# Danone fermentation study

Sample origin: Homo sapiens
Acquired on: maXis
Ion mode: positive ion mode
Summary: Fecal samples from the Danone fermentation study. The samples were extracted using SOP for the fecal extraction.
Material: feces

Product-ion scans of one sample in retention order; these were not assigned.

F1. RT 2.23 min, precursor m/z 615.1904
+++ above 40% of base peak: 337.1053
++ 10-40%: 301.0722, 338.1075
+ below 10%: 99.9470, 205.1009, 264.0038, 298.1318, 302.0766, 309.1723, 336.1189

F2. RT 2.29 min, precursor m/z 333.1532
+++ above 40% of base peak: 149.0590
++ 10-40%: 333.1548
+ below 10%: 105.0322, 137.0608, 149.0290, 150.0630, 175.0754, 193.0771, 260.0691, 331.1640

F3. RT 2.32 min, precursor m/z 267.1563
+++ above 40% of base peak: 267.1556
++ 10-40%: 159.0791, 249.1092
+ below 10%: 105.0286, 150.1009, 152.0160, 179.1074, 189.0540, 201.0276, 201.0794

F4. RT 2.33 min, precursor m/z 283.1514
+++ above 40% of base peak: 283.1496
++ 10-40%: 265.1440, 268.0829, 279.0860, 281.1386
+ below 10%: 151.0772, 181.1602, 210.0514, 233.0678, 259.1459

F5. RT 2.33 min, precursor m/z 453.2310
+++ above 40% of base peak: 453.2273
++ 10-40%: 160.9895, 435.2190, 436.2217
+ below 10%: 129.1093, 196.0745, 212.0209, 216.9790, 230.0662, 262.0494

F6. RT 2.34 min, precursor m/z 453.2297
+++ above 40% of base peak: 453.2301
++ 10-40%: 93.0455, 123.0448, 149.0583, 267.0868, 385.9816, 435.2233, 436.2164
+ below 10%: 289.1864, 335.0800

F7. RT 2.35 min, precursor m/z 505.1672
+++ above 40% of base peak: 505.1631
++ 10-40%: 86.9293, 214.9892, 225.0647, 233.1186, 251.0715, 347.0820, 365.1339, 377.1492, 460.1790

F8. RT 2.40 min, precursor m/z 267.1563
+++ above 40% of base peak: 267.1550
+ below 10%: 141.0970, 180.0058, 195.0773, 196.9997, 200.1069, 207.0915, 209.1209, 233.1794, 249.1486

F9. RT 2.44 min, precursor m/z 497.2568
+++ above 40% of base peak: 497.2561
++ 10-40%: 271.0978, 337.1044, 453.2085, 479.2438
+ below 10%: 174.0769, 181.0454, 197.0112, 236.0585, 454.2167

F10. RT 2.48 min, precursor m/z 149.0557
+++ above 40% of base peak: 149.0585
++ 10-40%: 105.0332
+ below 10%: 77.0390, 95.0496, 118.0462, 120.0438, 120.9859, 130.0638, 143.0027, 143.0479

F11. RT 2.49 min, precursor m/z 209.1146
+++ above 40% of base peak: 209.1152
++ 10-40%: 105.0338, 148.0740
+ below 10%: 82.9706, 93.0680, 120.0809, 121.1003, 123.0739, 149.0684, 191.1405

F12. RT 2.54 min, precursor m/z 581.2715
+++ above 40% of base peak: 265.1418, 267.1559, 337.1055
++ 10-40%: 338.1068, 365.1338
+ below 10%: 151.0386, 183.1209, 266.1464, 268.1627, 345.1009

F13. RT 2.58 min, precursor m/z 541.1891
+++ above 40% of base peak: 541.1898
++ 10-40%: 205.0489, 337.1017
+ below 10%: 234.0865, 267.0912, 285.0183, 329.0811, 330.0833, 479.1819, 539.2714

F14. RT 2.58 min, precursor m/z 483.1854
+++ above 40% of base peak: 481.2627
++ 10-40%: 205.0857, 303.1244
+ below 10%: 145.0487, 187.0769, 207.0996, 249.1121, 257.1150, 321.1351, 465.1539

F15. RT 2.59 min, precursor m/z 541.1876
+++ above 40% of base peak: 541.1907
+ below 10%: 181.0510, 269.0940, 329.0839, 337.1011, 338.1143, 417.6695, 481.1571, 507.4975, 523.2682

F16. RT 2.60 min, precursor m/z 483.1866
+++ above 40% of base peak: 481.2629
++ 10-40%: 205.0858, 207.0979, 219.1047
+ below 10%: 115.0389, 157.0472, 157.0825, 181.0520, 303.1272, 408.2063

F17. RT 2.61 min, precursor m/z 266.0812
+++ above 40% of base peak: 105.0324, 161.1014, 198.0911, 207.0997, 208.0959, 209.1147, 236.0709, 249.1083, 249.1472, 266.0827

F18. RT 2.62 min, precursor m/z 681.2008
+++ above 40% of base peak: 337.1055, 365.1356
++ 10-40%: 338.1080, 366.1383, 681.2019
+ below 10%: 151.0418, 181.0494, 336.1480, 367.1330, 519.1611

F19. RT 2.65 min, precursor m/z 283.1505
+++ above 40% of base peak: 156.0111, 251.1283, 283.1527
++ 10-40%: 123.0412, 165.0906, 165.1293, 179.0085, 233.0885, 252.1304, 281.1347

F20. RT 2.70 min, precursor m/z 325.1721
+++ above 40% of base peak: 126.0910, 182.0816, 263.1660, 307.1480, 323.1438
++ 10-40%: 127.0951, 136.0735, 197.0111, 200.0919, 323.1811

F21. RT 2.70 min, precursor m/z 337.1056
+++ above 40% of base peak: 337.1045
++ 10-40%: 305.0952
+ below 10%: 189.0044, 204.0803, 211.0304, 229.0395, 249.1151, 250.1156, 314.1067, 318.0935

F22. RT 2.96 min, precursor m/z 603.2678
+++ above 40% of base peak: 245.0692, 415.1656
++ 10-40%: 227.0602, 263.0802, 337.1026, 416.1714, 433.1746
+ below 10%: 165.0209, 209.0467, 365.1374

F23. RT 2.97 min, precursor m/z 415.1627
+++ above 40% of base peak: 245.0670, 263.0769, 415.1642
++ 10-40%: 149.0567, 167.0718, 227.0546, 246.0668, 261.0406, 280.1442, 288.1155

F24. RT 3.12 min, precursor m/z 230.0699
+++ above 40% of base peak: 105.0331, 230.0703
++ 10-40%: 149.0587, 179.0007, 197.0123, 207.0543, 215.0224
+ below 10%: 150.0616, 181.0371, 225.0619

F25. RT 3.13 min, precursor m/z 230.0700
+++ above 40% of base peak: 105.0332, 230.0704
++ 10-40%: 149.0590, 150.0628, 179.0032, 197.0119, 215.0222
+ below 10%: 106.0375, 163.0275, 225.0639

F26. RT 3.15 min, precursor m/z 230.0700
+++ above 40% of base peak: 105.0330, 230.0706
++ 10-40%: 149.0588, 150.0635, 179.0011, 197.0117, 215.0229
+ below 10%: 106.0369, 163.0268, 181.0381

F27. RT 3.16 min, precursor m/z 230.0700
+++ above 40% of base peak: 105.0331, 215.0218, 230.0696
++ 10-40%: 149.0599, 150.0630, 179.0008, 197.0111
+ below 10%: 181.0376, 207.0538, 212.1015

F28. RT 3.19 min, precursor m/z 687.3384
+++ above 40% of base peak: 149.0584, 211.0961, 279.1373, 297.1482, 459.2372, 477.2501
++ 10-40%: 237.0872, 315.1576, 460.2420, 478.2466

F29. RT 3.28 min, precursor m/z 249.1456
+++ above 40% of base peak: 249.1471
+ below 10%: 106.0320, 145.1044, 161.0749, 185.0239, 185.0751, 197.0139, 199.0509, 207.0997, 245.2247

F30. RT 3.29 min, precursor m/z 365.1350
+++ above 40% of base peak: 365.1362
+ below 10%: 161.9896, 197.0112, 209.0799, 215.0186, 251.1236, 270.1242, 273.1787, 285.0672, 363.1920

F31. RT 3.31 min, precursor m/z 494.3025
+++ above 40% of base peak: 89.0594, 133.0869, 474.3613
++ 10-40%: 80.0552, 124.0825, 164.1030, 177.1091, 199.1251, 221.1383, 475.3596

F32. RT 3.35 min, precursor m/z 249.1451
+++ above 40% of base peak: 249.1457
++ 10-40%: 129.0522
+ below 10%: 113.0571, 145.0222, 146.1053, 173.0452, 183.0329, 191.1048, 222.0735, 247.0660

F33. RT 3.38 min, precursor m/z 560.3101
+++ above 40% of base peak: 560.3121
+ below 10%: 89.0594, 133.0859, 177.1116, 320.1729, 549.3129, 549.8267, 557.2986, 557.8320, 558.3342

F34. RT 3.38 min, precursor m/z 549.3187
+++ above 40% of base peak: 337.1037
++ 10-40%: 89.0597, 133.0848, 233.0786, 338.1087
+ below 10%: 166.0915, 177.1151, 221.1394, 232.1286, 254.1403

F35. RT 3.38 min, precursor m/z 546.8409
+++ above 40% of base peak: 337.1052
++ 10-40%: 233.0787, 338.1119
+ below 10%: 89.0596, 133.0853, 144.0737, 166.0929, 177.1141, 339.1082, 545.2778

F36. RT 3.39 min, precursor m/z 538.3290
+++ above 40% of base peak: 133.0862, 177.1108, 337.1036
++ 10-40%: 87.0432, 89.0580, 155.0998, 221.1361, 243.1461, 338.1093, 535.2918

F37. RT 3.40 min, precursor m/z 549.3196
+++ above 40% of base peak: 337.1059
++ 10-40%: 233.0786, 338.1076
+ below 10%: 89.0603, 133.0863, 144.0605, 210.1203, 233.1152, 339.1105, 549.3173

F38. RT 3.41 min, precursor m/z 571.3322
+++ above 40% of base peak: 89.0595, 133.0844, 177.1138, 365.1346
++ 10-40%: 124.0797, 166.0907, 188.1033, 232.1314, 276.1528, 337.1056

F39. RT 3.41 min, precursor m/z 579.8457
+++ above 40% of base peak: 89.0590, 133.0841, 177.1107, 337.1059, 571.3400, 579.8510
++ 10-40%: 144.0797, 267.1570, 339.1246, 571.8330

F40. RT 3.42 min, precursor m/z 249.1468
+++ above 40% of base peak: 249.1454
+ below 10%: 86.9486, 130.0286, 143.0638, 160.0750, 163.0753, 183.1517, 213.1731, 215.0213, 226.0335

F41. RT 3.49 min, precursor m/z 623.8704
+++ above 40% of base peak: 133.0876, 344.1729, 468.2476, 593.3351, 594.3328, 622.0318, 623.8668
++ 10-40%: 89.0591, 343.1677, 469.2591

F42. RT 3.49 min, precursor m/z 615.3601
+++ above 40% of base peak: 89.0581, 133.0834, 221.1368, 337.0986
++ 10-40%: 166.0896, 210.1188, 355.1219, 373.1445, 526.2440, 613.3400

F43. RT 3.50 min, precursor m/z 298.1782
+++ above 40% of base peak: 123.0430, 126.0916, 211.0774, 298.1762
++ 10-40%: 83.0858, 107.0487, 166.0838, 268.1656, 281.1550, 285.1577

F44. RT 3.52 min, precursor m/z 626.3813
+++ above 40% of base peak: 133.0851, 151.0370, 177.1149, 180.0971, 337.1025, 468.2542
++ 10-40%: 87.0433, 303.1701, 344.1722, 593.3492

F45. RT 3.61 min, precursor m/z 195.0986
+++ above 40% of base peak: 89.0637, 95.0490, 106.0497, 135.0438, 136.9328, 158.1028, 164.0502, 171.9617, 182.0266, 183.0038

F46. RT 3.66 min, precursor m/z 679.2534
+++ above 40% of base peak: 337.1062, 365.1349
++ 10-40%: 366.1389
+ below 10%: 95.0842, 142.0811, 169.0860, 335.1818, 336.1820, 338.1046, 365.1894

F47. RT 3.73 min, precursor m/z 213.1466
+++ above 40% of base peak: 213.1469
++ 10-40%: 105.0328, 106.0383, 149.0566, 150.0633, 151.0681
+ below 10%: 124.1203, 137.0952, 176.1435, 198.0210

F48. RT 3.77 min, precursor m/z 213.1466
+++ above 40% of base peak: 150.0623, 213.1479
++ 10-40%: 100.0506, 125.0902, 138.0378, 172.0401, 176.1542, 194.1609
+ below 10%: 144.9939, 206.0985

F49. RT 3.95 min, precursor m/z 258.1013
+++ above 40% of base peak: 197.0835, 215.0227, 258.1024
++ 10-40%: 105.0332, 160.9909, 163.0745, 164.0771, 179.0011, 197.0100, 209.0665

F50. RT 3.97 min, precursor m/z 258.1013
+++ above 40% of base peak: 215.0228, 258.1015
++ 10-40%: 105.0332, 160.9908, 163.0750, 164.0787, 179.0001, 197.0109, 197.0840
+ below 10%: 206.0899

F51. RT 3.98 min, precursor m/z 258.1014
+++ above 40% of base peak: 258.1012
++ 10-40%: 105.0330, 163.0749, 179.0025, 197.0122, 197.0847, 215.0223
+ below 10%: 160.9909, 164.0791, 206.0878

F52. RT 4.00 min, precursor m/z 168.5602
+++ above 40% of base peak: 105.0326, 166.0605
++ 10-40%: 112.9912, 149.0119, 157.0591, 161.2029
+ below 10%: 95.0491, 152.0684, 160.9917, 167.0585

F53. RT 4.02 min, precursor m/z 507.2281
+++ above 40% of base peak: 261.1116, 267.1571, 305.1272, 507.2265
++ 10-40%: 251.0970, 268.1583, 269.1053, 306.1277, 410.3008, 505.3293

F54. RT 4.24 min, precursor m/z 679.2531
+++ above 40% of base peak: 365.1359
++ 10-40%: 337.1039, 366.1395
+ below 10%: 157.0986, 217.1218, 229.1257, 338.1034, 360.0296, 552.7150, 597.9695

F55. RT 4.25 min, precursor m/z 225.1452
+++ above 40% of base peak: 225.1460
++ 10-40%: 122.0179, 183.0387, 207.1379, 210.0858
+ below 10%: 85.0696, 95.0851, 126.9665, 184.0997, 191.0778

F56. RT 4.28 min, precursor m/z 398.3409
+++ above 40% of base peak: 398.3413
+ below 10%: 127.1135, 143.1100, 149.0591, 175.0823, 215.0264, 269.1285, 293.1467, 323.0843, 356.9176

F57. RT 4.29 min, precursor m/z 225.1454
+++ above 40% of base peak: 225.1448
++ 10-40%: 139.1118, 157.0871, 193.0952, 207.1390, 215.0177
+ below 10%: 140.1157, 143.1136, 151.1095, 208.1347

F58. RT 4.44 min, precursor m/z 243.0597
+++ above 40% of base peak: 243.0591
++ 10-40%: 105.0342, 163.0250, 215.0189
+ below 10%: 145.0158, 151.1114, 155.0659, 171.0051, 190.0387, 204.0468

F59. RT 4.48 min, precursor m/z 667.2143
+++ above 40% of base peak: 337.1053, 353.0994
++ 10-40%: 354.1060
+ below 10%: 237.1084, 338.1088, 350.2001, 351.1116, 353.2490, 355.1071, 361.1465

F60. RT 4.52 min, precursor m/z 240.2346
+++ above 40% of base peak: 163.0757
++ 10-40%: 105.0344
+ below 10%: 95.0486, 106.0393, 114.0903, 117.0920, 133.9325, 146.0580, 164.0806, 179.0268

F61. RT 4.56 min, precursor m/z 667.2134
+++ above 40% of base peak: 337.1042, 353.0992
++ 10-40%: 338.1102, 354.1013
+ below 10%: 227.1427, 287.1689, 335.1900, 335.2171, 549.2433, 609.2521

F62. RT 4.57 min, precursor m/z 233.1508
+++ above 40% of base peak: 95.0476, 105.0351, 119.0827, 131.0343, 175.1120, 179.0011, 197.0106, 215.0247, 218.0370, 218.0675

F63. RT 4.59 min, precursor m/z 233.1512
+++ above 40% of base peak: 233.1501
++ 10-40%: 105.0334, 215.0186
+ below 10%: 129.0370, 163.0824, 192.0920, 193.1153, 220.0505, 224.0962, 225.1057

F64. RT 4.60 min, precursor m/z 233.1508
+++ above 40% of base peak: 233.1491
++ 10-40%: 95.0845, 105.0366, 197.0114, 210.1870, 215.0265
+ below 10%: 85.0685, 181.0726, 184.9919, 211.0679

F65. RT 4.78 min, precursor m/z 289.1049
+++ above 40% of base peak: 289.1055
++ 10-40%: 99.0428, 113.0452, 128.1070, 149.1015, 157.0771, 237.1340, 265.0070, 272.1669, 287.1036

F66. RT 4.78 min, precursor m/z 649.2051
+++ above 40% of base peak: 337.1038
++ 10-40%: 335.0894, 338.1082
+ below 10%: 95.0873, 149.0568, 333.1980, 336.0951, 337.2310, 355.1674, 575.1129

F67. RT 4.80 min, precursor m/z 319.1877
+++ above 40% of base peak: 319.1861
++ 10-40%: 137.1330, 138.0630, 176.9261, 217.1570, 245.1567, 317.1823, 317.2084
+ below 10%: 215.0179, 309.2123

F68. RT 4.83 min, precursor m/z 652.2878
+++ above 40% of base peak: 337.1031
++ 10-40%: 338.1087, 365.1376
+ below 10%: 230.1248, 335.0914, 337.0516, 339.1104, 353.2216, 366.1384, 649.3905

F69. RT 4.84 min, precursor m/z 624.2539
+++ above 40% of base peak: 337.1036
++ 10-40%: 307.0954, 338.1066, 621.4290, 622.0328
+ below 10%: 191.1133, 310.1370, 311.1497, 498.2395, 622.4276

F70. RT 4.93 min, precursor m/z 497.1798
+++ above 40% of base peak: 497.1769
++ 10-40%: 261.1061
+ below 10%: 233.0814, 234.0818, 262.1177, 264.1680, 361.1117, 381.0895, 410.7633, 468.2574

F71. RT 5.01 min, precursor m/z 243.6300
+++ above 40% of base peak: 232.1232
++ 10-40%: 109.1001, 163.0922, 195.1080, 214.1116, 223.1162, 224.1140, 233.0841, 233.1242, 241.1284

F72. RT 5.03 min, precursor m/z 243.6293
+++ above 40% of base peak: 118.9249, 179.0018, 184.0848, 185.0906, 223.1194, 232.1062, 232.1242, 241.1238
++ 10-40%: 202.1250, 205.0954

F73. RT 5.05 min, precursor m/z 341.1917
+++ above 40% of base peak: 163.0758, 341.1915
++ 10-40%: 105.0321, 339.1135
+ below 10%: 106.0355, 109.1049, 225.0693, 300.1726, 324.9306, 339.1801

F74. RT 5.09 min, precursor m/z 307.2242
+++ above 40% of base peak: 307.2251
++ 10-40%: 95.0862
+ below 10%: 83.0882, 124.1187, 190.0616, 196.0959, 206.1005, 215.0258, 219.0724, 299.1079

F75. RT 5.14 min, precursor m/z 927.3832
+++ above 40% of base peak: 927.3828
++ 10-40%: 867.3619, 923.0186, 924.0102
+ below 10%: 365.2090, 567.2527, 687.2913, 747.3297, 807.3421, 868.3781

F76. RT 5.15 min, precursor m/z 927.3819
+++ above 40% of base peak: 927.3834
++ 10-40%: 867.3726, 923.0128
+ below 10%: 567.2532, 627.2877, 687.2958, 747.3079, 807.3418, 868.3698, 924.0219

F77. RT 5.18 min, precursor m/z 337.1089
+++ above 40% of base peak: 337.1045
++ 10-40%: 335.2178
+ below 10%: 173.0787, 173.1238, 219.1754, 246.1152, 246.9768, 266.0020, 287.1271, 335.0789

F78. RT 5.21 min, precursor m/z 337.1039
+++ above 40% of base peak: 337.1046
++ 10-40%: 335.2186
+ below 10%: 335.1504

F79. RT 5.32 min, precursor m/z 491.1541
+++ above 40% of base peak: 334.0964
++ 10-40%: 149.0595
+ below 10%: 105.0332, 179.0016, 197.0127, 215.0223, 335.0990, 371.0803, 389.0888, 475.1091

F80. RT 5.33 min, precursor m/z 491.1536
+++ above 40% of base peak: 334.0969
++ 10-40%: 105.0330, 149.0599
+ below 10%: 179.0024, 197.0121, 215.0225, 335.0994, 371.0800, 389.0891, 475.1060

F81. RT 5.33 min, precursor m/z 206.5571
+++ above 40% of base peak: 105.0330
++ 10-40%: 106.0371, 165.1125, 195.0485, 204.0500
+ below 10%: 138.9860, 148.0851, 150.9815, 186.0545, 197.0141

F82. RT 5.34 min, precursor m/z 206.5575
+++ above 40% of base peak: 105.0329, 195.0506
++ 10-40%: 165.1141, 179.0010, 197.0125, 204.0530
+ below 10%: 95.0487, 101.0985, 166.0958, 188.0177

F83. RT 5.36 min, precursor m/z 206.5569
+++ above 40% of base peak: 105.0341
++ 10-40%: 160.9923, 165.1086, 179.0029, 195.0487, 197.0113, 204.0542
+ below 10%: 77.0301, 143.9980, 148.1146

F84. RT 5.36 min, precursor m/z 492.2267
+++ above 40% of base peak: 334.0968
++ 10-40%: 149.0595, 335.0987
+ below 10%: 105.0336, 179.0019, 197.0123, 215.0220, 371.0811, 389.0913, 475.1044

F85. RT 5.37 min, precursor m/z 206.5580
+++ above 40% of base peak: 105.0337
++ 10-40%: 165.1170, 166.0994, 179.0012, 195.0494, 197.0144, 204.0532
+ below 10%: 95.0487, 150.9817, 160.9898

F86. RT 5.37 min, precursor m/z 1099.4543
+++ above 40% of base peak: 1099.4598
+ below 10%: 357.2236, 417.2492, 477.2763, 799.3562, 919.3826, 920.4204, 979.4086, 1039.4336, 1040.4362

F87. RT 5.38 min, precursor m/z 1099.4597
+++ above 40% of base peak: 1099.4552
++ 10-40%: 1039.4326, 1040.4382
+ below 10%: 179.0896, 679.3096, 799.3495, 859.3677, 919.3743, 920.3995, 979.4099

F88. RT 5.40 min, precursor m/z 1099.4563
+++ above 40% of base peak: 1099.4573
++ 10-40%: 1039.4329
+ below 10%: 233.1320, 679.3145, 799.3527, 859.3659, 919.4002, 979.4048, 980.4099, 1040.4357

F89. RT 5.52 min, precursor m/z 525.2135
+++ above 40% of base peak: 157.0825, 261.1081, 305.1027, 409.1272
++ 10-40%: 93.0724, 282.0793, 410.1413, 470.3120, 523.1943, 523.3593

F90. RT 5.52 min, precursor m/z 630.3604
+++ above 40% of base peak: 155.0093, 162.0734, 337.1036, 469.2942, 630.3620
++ 10-40%: 144.0633, 173.0193, 229.0435, 313.2273, 470.3004

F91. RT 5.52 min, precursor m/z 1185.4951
+++ above 40% of base peak: 1185.4968
++ 10-40%: 945.4153, 1065.4579, 1125.4832, 1126.4777
+ below 10%: 171.1202, 179.0864, 563.3044, 826.3809, 1005.4413

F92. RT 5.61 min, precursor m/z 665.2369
+++ above 40% of base peak: 337.1042, 351.1202
++ 10-40%: 338.1089, 352.1236
+ below 10%: 339.1112, 351.0521, 353.1262

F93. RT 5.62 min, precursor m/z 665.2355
+++ above 40% of base peak: 337.1049, 351.1198
++ 10-40%: 338.1074, 352.1242
+ below 10%: 149.0559, 335.1221, 339.1120, 353.1199, 663.3267, 663.4290

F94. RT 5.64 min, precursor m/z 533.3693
+++ above 40% of base peak: 533.3731
++ 10-40%: 531.3597
+ below 10%: 89.0540, 149.0592, 198.0724, 221.1443, 234.8802, 397.1438, 501.3637, 531.3101

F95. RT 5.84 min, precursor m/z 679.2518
+++ above 40% of base peak: 337.1046, 365.1354
++ 10-40%: 338.1071, 366.1399
+ below 10%: 339.1058, 367.1425, 676.4055, 676.9045, 677.4223

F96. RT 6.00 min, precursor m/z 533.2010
+++ above 40% of base peak: 362.1284
++ 10-40%: 163.0750, 363.1302, 503.1376
+ below 10%: 105.0330, 215.0237, 301.1071, 399.1121, 504.1418, 521.1485

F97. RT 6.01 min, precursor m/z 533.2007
+++ above 40% of base peak: 362.1280
++ 10-40%: 105.0330, 163.0750, 503.1385
+ below 10%: 197.0132, 215.0218, 301.1096, 363.1292, 399.1112, 504.1411

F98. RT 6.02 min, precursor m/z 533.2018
+++ above 40% of base peak: 362.1281
++ 10-40%: 163.0752, 503.1379
+ below 10%: 105.0334, 197.0120, 301.1098, 363.1314, 399.1128, 504.1431, 521.1497

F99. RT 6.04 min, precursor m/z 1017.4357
+++ above 40% of base peak: 675.2881
++ 10-40%: 365.1336, 676.2935, 677.2911, 1013.6122, 1014.1035
+ below 10%: 163.0776, 375.0439, 693.2944, 1017.4357

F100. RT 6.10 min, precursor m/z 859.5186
+++ above 40% of base peak: 859.5158
++ 10-40%: 857.0331, 857.5381
+ below 10%: 89.0591, 133.0859, 177.1109, 247.2068, 407.2043, 855.5579, 856.5024

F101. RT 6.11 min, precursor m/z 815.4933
+++ above 40% of base peak: 815.4885
++ 10-40%: 813.0119, 813.5128
+ below 10%: 89.0592, 133.0862, 177.1124, 221.1383, 247.2046, 291.2310, 812.4852

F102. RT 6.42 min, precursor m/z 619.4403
+++ above 40% of base peak: 619.4387
++ 10-40%: 323.2575
+ below 10%: 89.0610, 133.0835, 149.0583, 319.2239, 320.2291, 321.2400, 617.3679, 617.4218

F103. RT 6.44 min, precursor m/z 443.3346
+++ above 40% of base peak: 443.3349
++ 10-40%: 441.3189
+ below 10%: 89.0594, 133.0904, 144.0762, 188.1017, 331.0935, 387.1544, 388.1542, 441.2534

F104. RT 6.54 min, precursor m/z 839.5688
+++ above 40% of base peak: 839.5715
+ below 10%: 89.0592, 133.0844, 818.5858, 835.6177, 836.6211, 837.6359

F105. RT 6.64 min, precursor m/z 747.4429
+++ above 40% of base peak: 445.2326
++ 10-40%: 446.2367
+ below 10%: 179.0673, 259.0335, 315.0979, 333.1078, 371.1595, 389.1701, 390.1733, 447.2395

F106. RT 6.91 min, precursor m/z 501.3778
+++ above 40% of base peak: 499.3767, 501.3746
+ below 10%: 87.0440, 93.0708, 146.1106, 175.0988, 177.1145, 343.1864, 447.1831, 499.2770

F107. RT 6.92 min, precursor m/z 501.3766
+++ above 40% of base peak: 499.3751, 501.3757
+ below 10%: 87.0446, 117.0904, 133.0889, 149.0594, 493.3273, 498.2762, 498.3651, 499.2788

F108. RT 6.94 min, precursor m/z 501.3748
+++ above 40% of base peak: 501.3766
++ 10-40%: 499.3740
+ below 10%: 115.0763, 137.1024, 177.0501, 229.0488, 487.3512, 498.2777, 498.3594, 499.3066

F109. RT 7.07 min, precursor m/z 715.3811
+++ above 40% of base peak: 337.1036
++ 10-40%: 338.1064, 401.2665
+ below 10%: 339.1077, 402.2689, 615.4168, 713.4633

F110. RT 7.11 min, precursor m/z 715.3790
+++ above 40% of base peak: 337.1041
++ 10-40%: 338.1093, 401.2696
+ below 10%: 121.0280, 338.0544, 339.1074, 402.2756, 615.4087, 616.4268, 713.4626

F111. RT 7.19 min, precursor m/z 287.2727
+++ above 40% of base peak: 287.2717
++ 10-40%: 119.0965, 121.1001, 175.1451
+ below 10%: 81.0689, 84.0820, 85.1007, 95.0843, 133.1098, 265.9049

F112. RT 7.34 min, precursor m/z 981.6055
+++ above 40% of base peak: 601.3106
++ 10-40%: 315.0982, 602.3159
+ below 10%: 179.0694, 259.0346, 499.2399, 500.2423, 527.2385, 545.2424, 603.3190

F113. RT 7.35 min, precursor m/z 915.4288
+++ above 40% of base peak: 601.3114
++ 10-40%: 602.3120
+ below 10%: 259.0347, 315.0977, 499.2422, 527.2369, 545.2554, 603.3163, 677.9847, 789.9924

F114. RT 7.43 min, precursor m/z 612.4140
+++ above 40% of base peak: 612.4168
+ below 10%: 117.0750, 117.0926, 175.1339, 180.9866, 186.1195, 215.1457, 269.1380, 609.8917, 610.4241

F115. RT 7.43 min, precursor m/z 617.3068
+++ above 40% of base peak: 617.3057
++ 10-40%: 315.0964, 613.9248
+ below 10%: 179.0716, 259.0341, 269.1385, 401.2898, 561.2445, 614.4146, 615.4283

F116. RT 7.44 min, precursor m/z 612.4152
+++ above 40% of base peak: 612.4133
+ below 10%: 117.0937, 118.0946, 157.1058, 196.9851, 244.1750, 287.0960, 595.3327, 601.9299, 609.9455

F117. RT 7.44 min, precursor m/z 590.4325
+++ above 40% of base peak: 117.0927, 175.1330
++ 10-40%: 87.0426, 108.0843, 233.1785, 262.2030, 292.2326, 379.2108, 397.2155, 533.2589

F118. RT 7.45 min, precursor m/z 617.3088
+++ above 40% of base peak: 617.3065
++ 10-40%: 315.0949, 615.4330
+ below 10%: 167.0646, 259.0326, 269.1348, 333.1071, 401.2771, 613.9237, 614.4209
